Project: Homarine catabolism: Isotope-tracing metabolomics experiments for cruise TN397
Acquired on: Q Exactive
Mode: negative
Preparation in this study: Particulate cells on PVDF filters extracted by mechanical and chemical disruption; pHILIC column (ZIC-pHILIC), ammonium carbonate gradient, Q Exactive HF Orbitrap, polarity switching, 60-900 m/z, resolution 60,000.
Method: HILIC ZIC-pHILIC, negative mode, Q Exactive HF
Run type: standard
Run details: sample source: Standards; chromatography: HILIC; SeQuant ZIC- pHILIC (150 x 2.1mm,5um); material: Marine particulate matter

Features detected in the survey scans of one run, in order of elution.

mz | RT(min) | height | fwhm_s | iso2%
117.0033 | 20.76 | 4.6e4 | 21 | -
61.0044 | 20.77 | 6.5e4 | 7 | -
160.0703 | 20.79 | 4.6e4 | 19 | -
144.0196 | 20.80 | 5.0e4 | 16 | -
207.9530 | 20.82 | 4.7e4 | 9 | -
108.0323 | 20.82 | 4.5e4 | 16 | -
88.0394 | 20.83 | 5.4e4 | 19 | -
124.0143 | 20.83 | 4.7e4 | 13 | -
172.9764 | 20.85 | 8.0e4 | 55 | -
69.0163 | 20.85 | 5.0e4 | 15 | -
156.9424 | 20.88 | 4.1e4 | 19 | -
66.0166 | 20.89 | 9.2e4 | 51 | -
213.0893 | 20.89 | 8.2e4 | 8 | -
91.0390 | 20.89 | 6.6e4 | 17 | -
241.0845 | 20.89 | 6.0e4 | 9 | -
219.0886 | 20.89 | 5.9e4 | 14 | -
89.9798 | 20.91 | 8.7e4 | 11 | -
153.0663 | 20.91 | 5.0e4 | 8 | -
246.1001 | 20.91 | 5.0e4 | 8 | -
194.0567 | 20.91 | 4.6e4 | 10 | -
226.0735 | 20.91 | 4.5e4 | 12 | -
240.0892 | 20.91 | 4.5e4 | 20 | -
243.1001 | 20.91 | 4.4e4 | 36 | -
144.9911 | 20.92 | 5.0e4 | 13 | -
61.0037 | 20.94 | 8.0e4 | 21 | -
172.0703 | 20.94 | 4.7e4 | 7 | -
141.0199 | 20.94 | 4.2e4 | 9 | -
108.0193 | 20.96 | 4.8e5 | 34 | -
61.0017 | 20.96 | 2.0e5 | 9 | -
117.0201 | 20.96 | 8.2e4 | 10 | -
211.0736 | 20.96 | 7.5e4 | 23 | -
199.0736 | 20.96 | 6.0e4 | 59 | -
121.0591 | 20.96 | 5.8e4 | 130 | -
131.0435 | 20.96 | 5.1e4 | 13 | -
119.0480 | 20.96 | 4.8e4 | 12 | -
255.1001 | 20.96 | 4.8e4 | 20 | -
223.0735 | 20.96 | 4.4e4 | 6 | -
182.0468 | 20.96 | 4.3e4 | 14 | -
146.0464 | 20.96 | 4.0e4 | 18 | -
164.0653 | 20.97 | 8.2e4 | 40 | -
190.0618 | 20.97 | 6.5e4 | 32 | -
149.0825 | 20.97 | 4.7e4 | 9 | -
61.0361 | 20.99 | 8.7e4 | 23 | -
168.0772 | 20.99 | 5.4e4 | 19 | -
217.0729 | 20.99 | 5.2e4 | 17 | -
111.0441 | 20.99 | 4.7e4 | 16 | -
181.0726 | 20.99 | 4.1e4 | 16 | -
220.0840 | 21.00 | 4.8e4 | 12 | -
112.0030 | 21.02 | 5.0e4 | 36 | -
76.9902 | 21.03 | 4.7e5 | 15 | -
61.0271 | 21.03 | 1.1e5 | 16 | -
149.9620 | 21.03 | 5.9e4 | 89 | -
218.1048 | 21.03 | 4.9e4 | 13 | -
167.0456 | 21.03 | 4.8e4 | 8 | -
230.0682 | 21.03 | 4.1e4 | 8 | -
144.0558 | 21.05 | 1.7e5 | 6 | -
213.0892 | 21.05 | 5.3e4 | 16 | -
194.9057 | 21.06 | 4.2e4 | 12 | -
82.0481 | 21.08 | 4.5e4 | 10 | -
61.0169 | 21.09 | 1.2e5 | 9 | -
61.0277 | 21.09 | 8.7e4 | 6 | -
107.0369 | 21.12 | 1.1e5 | 28 | -
180.0410 | 21.12 | 5.3e4 | 14 | -
119.0434 | 21.12 | 4.8e4 | 8 | -
230.1048 | 21.12 | 4.7e4 | 18 | -
94.9938 | 21.12 | 4.7e4 | 30 | -
119.0479 | 21.12 | 4.5e4 | 4 | -
218.0682 | 21.14 | 5.2e4 | 22 | -
163.0507 | 21.14 | 5.0e4 | 21 | -
102.0186 | 21.14 | 4.5e4 | 31 | -
116.9276 | 21.16 | 4.7e5 | 25 | -
132.0388 | 21.16 | 7.1e4 | 7 | -
232.0841 | 21.16 | 5.2e4 | 48 | -
134.0545 | 21.16 | 5.2e4 | 6 | -
220.0836 | 21.16 | 4.5e4 | 6 | -
151.0699 | 21.16 | 4.2e4 | 11 | -
126.0664 | 21.17 | 4.5e4 | 16 | -
222.9297 | 21.19 | 6.1e4 | 37 | -
112.0143 | 21.22 | 4.8e4 | 28 | -
96.9764 | 21.23 | 5.1e4 | 52 | -
144.0196 | 21.26 | 4.6e4 | 18 | -
139.0142 | 21.26 | 4.1e4 | 9 | -
111.0554 | 21.28 | 4.4e5 | 49 | -
203.0936 | 21.28 | 7.3e4 | 21 | -
69.0163 | 21.28 | 6.3e4 | 24 | -
156.0407 | 21.28 | 6.2e4 | 62 | -
135.0385 | 21.28 | 6.0e4 | 59 | -
93.0003 | 21.29 | 8.7e4 | 105 | -
61.0085 | 21.31 | 7.3e4 | 24 | -
226.8994 | 21.32 | 4.1e4 | 29 | -
112.0030 | 21.34 | 5.5e4 | 8 | -
126.0187 | 21.35 | 5.1e4 | 21 | -
218.0682 | 21.35 | 4.7e4 | 22 | -
182.0467 | 21.37 | 5.4e4 | 17 | -
207.9532 | 21.37 | 5.0e4 | 13 | -
68.0243 | 21.40 | 6.8e4 | 9 | -
113.0234 | 21.40 | 4.5e4 | 25 | -
108.0323 | 21.40 | 4.4e4 | 37 | -
203.0571 | 21.43 | 8.0e4 | 40 | -
77.0134 | 21.43 | 5.1e4 | 16 | -
